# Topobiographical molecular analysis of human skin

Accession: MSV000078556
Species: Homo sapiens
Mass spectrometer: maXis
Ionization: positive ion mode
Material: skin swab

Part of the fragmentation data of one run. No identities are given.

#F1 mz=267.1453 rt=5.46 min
105.032/24%
106.036/8%
107.047/3%
117.058/4%
128.919/4%
141.128/4%
145.097/4%
147.944/3%
149.058/100%
150.022/4%
150.059/12%
159.114/3%
167.102/4%
265.170/10%

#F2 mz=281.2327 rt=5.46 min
95.084/12%
96.087/6%
99.041/6%
105.033/34%
110.103/6%
135.114/11%
149.058/100%
151.112/7%
179.181/6%
203.177/10%
220.208/6%
263.233/10%
267.156/9%
279.186/7%

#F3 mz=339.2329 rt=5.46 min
105.030/4%
163.073/6%
337.102/100%
337.230/4%

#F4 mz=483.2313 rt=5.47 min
106.038/73%
142.110/79%
176.155/85%
209.128/76%
223.130/85%
227.183/73%
263.132/100%
265.175/73%
277.212/76%
285.217/76%
313.144/76%
329.198/73%
350.184/91%
371.191/73%

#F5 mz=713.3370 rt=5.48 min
101.057/38%
111.042/31%
129.055/39%
201.109/64%
227.126/37%
239.085/32%
273.168/30%
274.168/36%
338.109/36%
402.206/35%
441.208/100%
442.213/32%
495.255/58%
496.252/36%

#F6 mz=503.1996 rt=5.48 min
91.074/63%
123.046/63%
162.095/63%
163.076/77%
193.118/100%
201.115/80%
203.017/63%
266.906/60%
278.170/71%
280.916/63%
366.174/69%
380.154/71%
395.102/69%
483.817/83%

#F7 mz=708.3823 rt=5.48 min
101.058/22%
111.042/62%
129.053/42%
183.098/15%
201.110/72%
273.168/90%
365.133/18%
401.214/71%
473.272/48%
601.320/67%
602.323/29%
673.377/100%
674.382/39%
691.389/32%

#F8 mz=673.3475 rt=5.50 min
101.058/13%
111.043/65%
129.053/30%
137.093/4%
165.090/7%
183.100/9%
201.111/36%
255.155/5%
273.167/100%
274.169/19%
401.216/19%
402.217/4%
601.320/27%
602.323/11%

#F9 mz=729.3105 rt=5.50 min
105.069/36%
153.086/36%
207.114/42%
248.105/39%
275.077/45%
293.203/37%
295.126/37%
337.101/50%
357.183/37%
415.228/39%
446.750/39%
725.410/37%
727.319/100%
727.406/52%

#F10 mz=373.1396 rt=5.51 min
111.045/6%
125.092/5%
149.055/7%
156.994/6%
189.107/5%
200.983/6%
201.109/16%
227.127/4%
273.038/5%
273.167/6%
273.701/4%
341.228/5%
344.090/9%
371.240/100%

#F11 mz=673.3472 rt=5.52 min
95.082/25%
101.058/42%
111.041/100%
129.050/25%
163.070/43%
201.109/97%
255.150/31%
273.167/83%
278.150/26%
286.104/29%
366.125/34%
516.195/27%
527.203/26%
601.328/60%

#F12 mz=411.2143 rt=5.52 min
105.067/12%
177.091/100%
191.104/15%
201.076/15%
201.118/16%
228.131/17%
231.207/13%
249.052/17%
258.902/14%
273.166/25%
296.193/13%
335.221/13%
336.824/15%
378.261/13%

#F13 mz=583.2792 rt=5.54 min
227.057/35%
245.141/35%
255.157/42%
267.157/100%
277.216/34%
345.708/37%
349.188/34%
366.163/40%
399.262/34%
437.674/51%
547.380/35%
567.425/34%
569.321/49%
580.356/49%

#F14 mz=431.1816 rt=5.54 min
103.054/70%
119.048/62%
119.080/65%
191.101/65%
195.010/68%
209.112/73%
209.156/65%
216.132/65%
217.083/100%
242.144/70%
287.118/70%
335.173/62%
416.714/65%
429.168/95%

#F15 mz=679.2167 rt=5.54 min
163.071/7%
168.152/5%
189.087/6%
195.066/5%
199.017/5%
227.054/5%
249.146/8%
337.102/67%
338.102/18%
365.134/100%
366.137/27%
367.139/8%
368.142/7%
677.382/5%

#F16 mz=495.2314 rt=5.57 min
95.048/61%
111.044/72%
143.102/53%
193.123/67%
213.108/56%
221.156/100%
256.162/64%
297.101/81%
348.702/83%
359.174/61%
384.181/67%
448.656/78%
463.170/61%
481.272/61%

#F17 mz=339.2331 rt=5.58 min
105.034/5%
133.063/4%
191.181/5%
199.068/5%
220.040/6%
221.153/9%
285.191/5%
299.163/9%
301.153/5%
323.130/4%
337.101/100%
337.199/6%
337.230/8%
337.274/5%

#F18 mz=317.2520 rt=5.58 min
95.085/8%
105.031/48%
141.124/13%
149.058/100%
150.063/15%
151.111/11%
165.124/9%
175.144/14%
177.089/9%
245.223/13%
253.255/11%
263.235/15%
281.252/11%
299.250/13%

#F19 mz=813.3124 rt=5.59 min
93.067/63%
101.055/66%
143.084/63%
151.073/63%
185.133/68%
199.029/66%
200.116/66%
251.175/100%
265.204/66%
283.053/61%
311.198/76%
435.742/71%
453.223/73%
663.252/68%

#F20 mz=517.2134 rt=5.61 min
107.080/17%
160.996/18%
163.074/100%
197.134/17%
221.117/19%
227.129/17%
333.203/24%
337.095/17%
397.272/16%
398.151/17%
427.165/16%
459.297/16%
507.483/17%
515.367/24%

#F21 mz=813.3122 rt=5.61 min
107.082/96%
109.064/96%
133.100/100%
159.117/93%
169.101/96%
193.130/89%
208.123/89%
251.182/93%
325.209/89%
331.224/89%
397.227/100%
483.144/89%
501.292/93%
581.300/89%

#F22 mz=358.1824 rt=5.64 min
105.033/45%
105.067/8%
116.998/6%
163.074/100%
164.077/16%
187.039/6%
195.093/5%
218.020/6%
238.999/6%
249.177/10%
257.194/6%
267.088/5%
280.270/5%
321.239/6%

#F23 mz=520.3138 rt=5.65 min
104.104/22%
105.112/25%
117.091/61%
124.998/26%
163.074/68%
166.064/24%
184.071/100%
209.050/24%
221.116/30%
257.117/24%
265.100/35%
321.170/23%
341.242/23%
502.322/31%

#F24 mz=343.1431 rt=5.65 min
105.031/47%
106.035/7%
107.107/7%
157.079/7%
163.074/100%
164.076/21%
177.082/7%
179.000/7%
225.147/8%
230.105/7%
247.145/7%
266.143/7%
298.123/7%
340.359/7%

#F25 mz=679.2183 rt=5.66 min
227.007/4%
337.046/5%
337.102/35%
338.103/16%
365.134/100%
366.135/31%
367.150/5%
395.209/4%
493.270/4%
646.427/4%
676.398/5%
677.316/10%
677.361/5%
677.416/5%

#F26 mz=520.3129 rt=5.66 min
104.105/28%
105.035/26%
117.090/31%
124.996/34%
163.074/100%
164.076/25%
177.089/28%
184.071/63%
221.112/34%
279.184/28%
377.183/22%
483.306/23%
502.331/25%
518.317/22%

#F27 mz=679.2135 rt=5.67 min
105.033/7%
220.116/4%
239.070/4%
248.111/5%
308.196/4%
337.102/60%
338.110/12%
365.133/100%
366.137/25%
367.137/7%
396.142/4%
452.974/4%
595.973/4%
647.418/5%

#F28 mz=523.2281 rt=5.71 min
101.057/7%
105.032/28%
111.042/12%
129.053/6%
177.089/100%
178.093/14%
201.110/62%
202.114/7%
377.194/68%
378.197/17%
379.204/4%
401.215/16%
505.238/8%
506.242/5%

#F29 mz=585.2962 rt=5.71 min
121.098/47%
145.100/45%
163.071/44%
177.090/100%
201.113/45%
272.218/73%
281.102/65%
316.181/45%
349.161/36%
351.115/36%
377.192/52%
547.359/41%
556.964/49%
567.363/44%

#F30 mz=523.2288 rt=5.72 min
101.058/5%
105.032/23%
111.043/7%
123.043/3%
177.089/100%
178.092/10%
201.110/47%
202.115/4%
377.194/47%
378.196/10%
395.203/3%
401.214/12%
505.241/5%

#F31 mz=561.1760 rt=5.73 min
121.065/17%
167.112/17%
177.084/25%
178.997/16%
185.016/17%
201.152/19%
227.129/16%
241.155/18%
261.100/25%
294.205/100%
329.663/16%
401.220/22%
448.753/17%
559.317/25%

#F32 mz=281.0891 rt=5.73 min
96.992/29%
105.032/100%
129.021/31%
141.018/43%
156.005/27%
167.002/28%
217.083/28%
221.030/28%
226.087/69%
243.101/28%
257.063/34%
271.116/31%
275.075/72%
279.154/35%

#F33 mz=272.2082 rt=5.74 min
90.053/70%
95.084/20%
109.099/52%
110.105/6%
123.115/15%
124.032/6%
165.090/5%
165.162/17%
168.157/5%
183.173/100%
184.174/10%
212.236/5%
254.212/5%
267.065/6%

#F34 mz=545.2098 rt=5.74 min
105.030/7%
111.038/5%
123.042/5%
177.088/17%
178.089/6%
272.220/100%
273.226/32%
274.224/7%
337.104/5%
354.742/5%
371.238/7%
379.198/6%
528.354/5%
543.214/5%

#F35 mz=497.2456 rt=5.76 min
109.104/49%
177.087/100%
179.024/53%
184.074/49%
191.162/51%
197.006/47%
243.083/49%
280.190/49%
294.014/49%
313.130/53%
384.847/49%
396.126/51%
411.239/53%
478.275/51%

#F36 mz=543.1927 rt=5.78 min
109.102/47%
111.039/47%
125.092/73%
131.086/53%
177.090/100%
179.096/47%
247.927/48%
261.109/57%
337.098/60%
365.125/52%
465.307/47%
498.491/72%
507.491/48%
508.010/47%

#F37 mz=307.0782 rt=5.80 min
91.055/10%
105.031/17%
109.027/10%
152.109/9%
153.089/17%
163.073/59%
165.087/30%
179.106/16%
214.134/9%
263.198/15%
273.143/12%
273.180/19%
291.195/100%
292.198/11%

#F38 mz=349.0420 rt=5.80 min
112.125/16%
149.061/17%
151.095/26%
180.990/17%
187.066/19%
202.086/23%
232.146/18%
275.207/21%
307.092/100%
313.144/20%
327.195/18%
330.079/17%
330.111/21%
338.661/16%

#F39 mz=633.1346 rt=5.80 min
105.031/4%
307.092/100%
308.096/14%
349.058/36%
350.060/7%

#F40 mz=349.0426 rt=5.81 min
122.985/32%
167.038/38%
167.084/35%
168.080/34%
169.061/35%
179.120/32%
184.087/34%
191.107/34%
221.082/34%
223.102/37%
307.096/100%
311.221/40%
329.077/44%
330.136/43%

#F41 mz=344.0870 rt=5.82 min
105.032/5%
152.060/12%
163.074/11%
168.055/4%
215.023/4%
327.076/100%
328.079/20%
329.083/3%

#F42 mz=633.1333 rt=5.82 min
105.035/6%
139.081/5%
153.030/18%
210.124/5%
293.178/8%
306.203/5%
307.091/100%
308.095/21%
310.111/5%
326.135/7%
349.056/55%
350.064/8%
351.061/6%
390.174/6%

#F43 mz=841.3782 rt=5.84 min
122.102/55%
201.107/98%
255.165/66%
277.087/55%
322.954/55%
495.256/72%
515.432/60%
609.439/57%
623.311/100%
641.315/74%
671.840/62%
722.281/62%
823.474/57%
838.457/60%

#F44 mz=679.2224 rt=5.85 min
109.110/5%
148.085/5%
177.106/6%
337.103/57%
338.105/9%
339.111/9%
339.207/5%
365.133/100%
366.138/38%
367.134/10%
390.248/5%
495.329/5%
512.849/5%
677.408/6%

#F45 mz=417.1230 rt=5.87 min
111.046/36%
128.047/38%
176.115/43%
177.087/38%
209.150/38%
226.213/41%
239.125/46%
273.028/41%
322.140/43%
357.149/52%
376.017/38%
401.209/100%
407.002/46%
415.339/38%

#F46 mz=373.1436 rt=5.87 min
105.033/100%
106.036/51%
121.100/49%
141.996/60%
147.114/81%
177.090/49%
178.092/72%
184.138/49%
244.094/56%
251.130/81%
251.237/51%
319.135/53%
333.159/56%
366.224/51%

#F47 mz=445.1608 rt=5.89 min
123.077/59%
135.082/57%
153.086/57%
178.097/67%
235.169/57%
241.158/62%
247.130/67%
259.244/59%
302.163/57%
382.261/57%
391.341/62%
415.270/57%
428.173/100%
428.690/62%

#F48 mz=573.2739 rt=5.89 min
149.059/12%
176.115/10%
221.135/10%
261.107/21%
308.039/10%
313.271/100%
314.278/20%
337.105/25%
339.005/10%
365.135/19%
385.354/10%
393.237/14%
451.182/10%
555.292/19%

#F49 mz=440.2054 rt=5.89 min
101.058/11%
105.033/14%
111.041/4%
124.045/5%
127.108/5%
133.086/5%
177.089/100%
178.093/14%
214.981/5%
229.104/4%
239.147/6%
301.161/36%
377.009/4%
402.148/5%

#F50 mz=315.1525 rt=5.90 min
89.015/5%
105.032/25%
106.035/7%
106.084/22%
123.040/5%
137.134/5%
149.057/100%
150.060/11%
175.013/12%
227.051/5%
247.107/5%
255.228/13%
279.227/14%
313.233/21%

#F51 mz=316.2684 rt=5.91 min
105.032/18%
106.085/100%
107.086/6%
108.114/4%
141.128/6%
149.059/79%
150.061/12%
167.073/5%
175.013/8%
198.141/4%
255.229/37%
256.230/8%
286.115/5%
298.270/13%

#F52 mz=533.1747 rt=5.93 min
105.031/12%
160.987/4%
163.073/9%
178.996/5%
354.150/5%
362.126/100%
363.129/13%
363.228/4%
399.108/7%
499.309/5%
503.135/23%
504.135/9%
521.151/6%
531.290/6%

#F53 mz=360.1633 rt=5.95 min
105.032/25%
106.037/3%
163.073/100%
164.078/11%

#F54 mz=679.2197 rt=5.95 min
237.149/4%
243.142/4%
249.180/3%
335.209/6%
337.102/100%
338.105/21%
339.112/3%
341.183/3%
351.189/3%
365.133/79%
366.137/14%
367.135/4%
505.277/5%
663.466/3%

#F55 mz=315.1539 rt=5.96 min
105.032/24%
123.081/6%
149.058/100%
150.060/10%
160.071/4%
160.119/4%
175.013/7%
177.089/5%
213.129/4%
257.101/4%
271.204/4%
273.126/4%
295.203/6%
313.166/4%

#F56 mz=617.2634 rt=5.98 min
123.046/78%
165.096/100%
169.094/93%
177.085/81%
226.169/96%
239.122/78%
291.151/81%
360.339/89%
387.230/78%
429.292/85%
507.215/81%
563.841/81%
579.245/81%
579.362/85%

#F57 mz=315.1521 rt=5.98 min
105.032/26%
106.036/5%
118.078/7%
149.058/100%
150.062/10%
151.065/6%
172.008/5%
175.015/16%
177.088/7%
199.093/7%
254.224/6%
261.224/6%
279.229/6%
313.179/14%

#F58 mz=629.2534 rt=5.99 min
107.082/9%
135.068/10%
167.110/10%
177.085/10%
177.114/9%
191.071/9%
195.113/9%
225.058/9%
301.169/9%
337.102/100%
338.105/17%
421.256/9%
456.307/9%
491.593/9%

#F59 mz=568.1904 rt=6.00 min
105.031/23%
141.090/4%
149.059/100%
150.058/10%
177.089/4%
193.084/68%
194.088/5%
195.092/6%
199.116/4%
341.099/37%
342.101/16%
385.126/6%
516.340/4%
566.360/4%

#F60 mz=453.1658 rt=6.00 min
105.032/52%
109.060/23%
115.073/48%
163.130/22%
177.089/100%
204.985/24%
229.165/22%
315.176/31%
317.200/26%
369.138/34%
377.186/35%
425.170/23%
428.170/45%
450.273/23%

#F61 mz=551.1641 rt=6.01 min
105.031/28%
149.058/100%
150.062/14%
193.085/43%
194.089/10%
261.105/11%
277.217/5%
341.097/7%
342.106/8%
448.770/5%
526.979/5%
527.020/5%
541.329/5%
549.338/6%

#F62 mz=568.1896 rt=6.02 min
105.032/59%
106.037/8%
149.057/100%
150.062/21%
187.902/8%
193.084/52%
194.084/14%
276.108/8%
329.161/11%
341.098/86%
342.107/20%
345.246/9%
385.132/16%
423.217/8%

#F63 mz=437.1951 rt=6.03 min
105.032/31%
115.074/22%
123.042/7%
177.089/100%
178.093/18%
315.177/24%
316.181/6%
377.193/9%
378.194/3%

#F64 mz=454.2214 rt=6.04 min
105.031/19%
115.073/21%
123.041/8%
177.089/100%
178.092/7%
179.093/6%
315.179/15%
316.180/5%
377.193/13%
378.191/4%

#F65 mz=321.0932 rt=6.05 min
105.032/21%
106.035/37%
125.099/24%
177.088/100%
191.143/25%
245.223/33%
261.220/19%
263.239/23%
275.187/19%
275.217/21%
282.247/20%
309.010/22%
311.696/21%
319.153/22%

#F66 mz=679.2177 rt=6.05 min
105.034/11%
215.021/4%
319.190/5%
337.103/48%
337.204/8%
338.103/9%
365.134/100%
366.132/23%
367.144/4%
381.108/4%
383.083/4%
401.089/12%
478.706/3%
677.304/7%

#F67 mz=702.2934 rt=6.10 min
105.032/29%
106.035/4%
163.074/89%
164.077/9%
343.151/39%
344.156/8%
360.178/7%
365.134/100%

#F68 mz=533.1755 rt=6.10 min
105.032/13%
163.070/9%
164.078/6%
177.086/6%
228.997/6%
326.113/6%
341.077/6%
361.990/6%
362.126/100%
363.132/7%
381.098/14%
399.111/13%
503.134/21%
504.147/6%

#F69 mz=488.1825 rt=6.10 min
105.032/8%
177.088/10%
257.066/5%
275.079/14%
317.131/100%
318.133/11%
379.105/4%
385.116/4%
457.172/17%

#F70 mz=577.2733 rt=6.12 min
101.058/8%
105.032/35%
111.042/8%
117.067/9%
123.042/14%
124.078/5%
167.104/6%
177.089/100%
178.094/8%
255.157/10%
365.137/6%
377.193/15%
559.377/8%
561.327/8%

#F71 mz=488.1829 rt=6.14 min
105.031/15%
111.042/8%
123.041/8%
177.089/10%
201.108/9%
235.093/10%
257.073/13%
275.076/17%
317.130/100%
320.136/87%
338.044/15%
385.114/20%
439.166/9%
457.172/24%

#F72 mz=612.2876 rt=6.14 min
105.032/32%
111.042/32%
177.089/100%
178.093/24%
267.156/16%
273.167/57%
377.196/69%
378.191/20%
401.213/69%
402.212/25%
473.272/32%
577.296/32%
595.309/20%
596.315/20%

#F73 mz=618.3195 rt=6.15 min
101.057/7%
111.042/20%
112.046/5%
129.053/12%
201.110/28%
202.115/3%
255.158/3%
320.135/6%
601.319/100%
602.323/36%
603.324/10%

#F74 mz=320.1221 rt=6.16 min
101.059/51%
105.028/53%
111.042/91%
161.036/58%
163.076/60%
185.009/91%
222.091/56%
239.054/84%
247.092/64%
257.075/78%
259.084/78%
275.074/100%
284.110/56%
306.669/58%

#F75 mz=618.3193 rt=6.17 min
101.059/8%
111.043/19%
112.047/3%
121.061/3%
129.053/15%
156.107/3%
183.099/5%
201.111/22%
337.101/5%
438.355/5%
601.321/100%
602.320/39%
603.321/5%
603.404/3%

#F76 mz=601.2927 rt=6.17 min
101.058/21%
111.043/64%
129.054/20%
137.091/9%
183.097/15%
192.114/11%
201.110/100%
202.111/24%
261.106/23%
365.133/73%
366.140/15%
383.203/11%
401.216/12%
585.318/14%

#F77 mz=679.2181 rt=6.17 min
337.102/46%
337.206/3%
338.104/11%
365.134/100%
366.138/24%
367.243/6%

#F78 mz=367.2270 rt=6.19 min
243.095/3%
365.133/100%

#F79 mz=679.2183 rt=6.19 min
169.017/4%
337.103/61%
337.197/4%
338.106/12%
365.133/100%
366.136/27%
367.139/7%
367.241/16%
368.144/4%
429.485/3%
636.341/3%
676.294/4%
677.358/6%

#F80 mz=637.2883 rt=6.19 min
143.100/25%
308.203/25%
337.104/92%
337.199/36%
338.106/100%
343.217/23%
345.250/25%
355.225/26%
361.714/27%
365.135/37%
366.138/31%
401.155/23%
634.277/30%
635.333/35%

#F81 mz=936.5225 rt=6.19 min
105.067/65%
131.068/33%
133.087/43%
159.114/31%
225.124/100%
226.127/32%
355.209/42%
419.222/33%
636.452/34%
815.459/32%
853.467/32%
919.546/55%
920.538/84%
934.447/35%

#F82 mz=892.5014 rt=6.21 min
105.068/100%
106.073/22%
121.065/44%
184.109/24%
225.127/40%
226.130/40%
251.140/23%
269.149/24%
291.185/31%
375.200/25%
523.291/31%
801.417/28%
875.515/42%
888.636/24%

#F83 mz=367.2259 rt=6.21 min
177.090/7%
365.134/100%

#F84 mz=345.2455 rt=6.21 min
105.032/59%
106.033/13%
111.037/4%
119.080/4%
127.147/4%
129.052/10%
163.073/100%
164.077/15%
173.078/4%
183.093/4%
227.153/4%
255.200/4%
256.199/7%
274.212/4%

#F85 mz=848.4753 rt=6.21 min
105.068/100%
150.102/23%
195.124/24%
203.142/22%
225.125/43%
265.165/37%
365.127/23%
401.183/25%
463.238/30%
493.747/24%
507.295/28%
831.489/68%
832.500/45%
845.508/24%

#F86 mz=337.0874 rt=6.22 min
123.112/11%
146.998/15%
151.073/16%
154.961/12%
163.076/11%
211.981/11%
212.975/12%
217.021/12%
266.033/11%
278.044/11%
295.171/15%
320.081/15%
335.124/100%
335.158/24%

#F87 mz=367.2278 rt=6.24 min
365.134/100%

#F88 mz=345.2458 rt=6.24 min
101.058/26%
105.031/62%
111.041/19%
129.052/80%
131.057/7%
135.042/6%
147.064/24%
148.072/6%
163.073/100%
164.078/18%
255.192/9%
256.190/6%
275.151/6%
327.075/12%

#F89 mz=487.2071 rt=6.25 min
124.080/74%
132.117/79%
144.112/65%
145.112/65%
163.087/74%
177.084/65%
178.995/71%
277.002/100%
311.057/79%
317.139/74%
327.191/79%
334.729/71%
345.238/68%
366.121/71%

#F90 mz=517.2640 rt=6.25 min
111.044/50%
133.102/43%
189.065/46%
227.127/98%
245.134/91%
275.164/43%
275.250/48%
313.165/46%
339.192/45%
343.232/43%
363.118/43%
377.217/46%
481.345/100%
514.322/46%

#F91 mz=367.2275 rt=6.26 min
365.134/100%
